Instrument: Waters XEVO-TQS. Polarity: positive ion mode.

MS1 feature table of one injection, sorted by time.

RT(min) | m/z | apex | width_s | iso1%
13.22 | 360.874 | 1.0e6 | 25 | -
13.22 | 180.663 | 9.2e5 | 25 | -
13.22 | 278.741 | 8.1e5 | 57 | -
13.22 | 124.067 | 7.8e5 | 19 | -
13.22 | 334.115 | 6.8e5 | 85 | -
13.22 | 564.050 | 5.6e5 | 73 | -
13.27 | 428.089 | 1.2e6 | 38 | -
13.27 | 507.592 | 1.1e6 | 28 | -
13.27 | 797.551 | 7.8e5 | 32 | -
13.27 | 532.941 | 6.7e5 | 32 | -
13.33 | 359.850 | 1.8e6 | 25 | -
13.33 | 180.919 | 1.0e6 | 66 | -
13.33 | 178.934 | 9.0e5 | 38 | -
13.33 | 394.738 | 8.2e5 | 22 | -
13.33 | 161.584 | 6.5e5 | 38 | -
13.33 | 427.769 | 6.2e5 | 19 | -
13.33 | 520.202 | 4.9e5 | 35 | -
13.38 | 179.190 | 9.6e5 | 38 | -
13.38 | 333.795 | 7.8e5 | 32 | -
13.38 | 144.939 | 7.2e5 | 35 | -
13.38 | 149.868 | 6.2e5 | 22 | -
13.43 | 139.625 | 1.1e6 | 66 | -
13.43 | 672.417 | 8.9e5 | 22 | -
13.43 | 797.295 | 7.6e5 | 28 | -
13.43 | 798.319 | 5.0e5 | 22 | -
13.48 | 360.810 | 1.4e6 | 22 | -
13.48 | 279.189 | 9.5e5 | 60 | -
13.48 | 394.994 | 7.2e5 | 51 | -
13.48 | 422.456 | 5.8e5 | 32 | -
13.48 | 628.507 | 5.3e5 | 25 | -
13.54 | 361.194 | 1.0e6 | 133 | -
13.54 | 395.314 | 9.8e5 | 25 | -
13.54 | 358.697 | 9.1e5 | 22 | -
13.54 | 118.497 | 8.3e5 | 38 | -
13.54 | 422.264 | 7.1e5 | 32 | -
13.59 | 178.870 | 9.3e5 | 47 | -
13.59 | 667.168 | 9.2e5 | 47 | -
13.59 | 520.459 | 7.1e5 | 25 | -
13.59 | 149.740 | 5.5e5 | 22 | -
13.64 | 422.008 | 7.8e5 | 32 | -
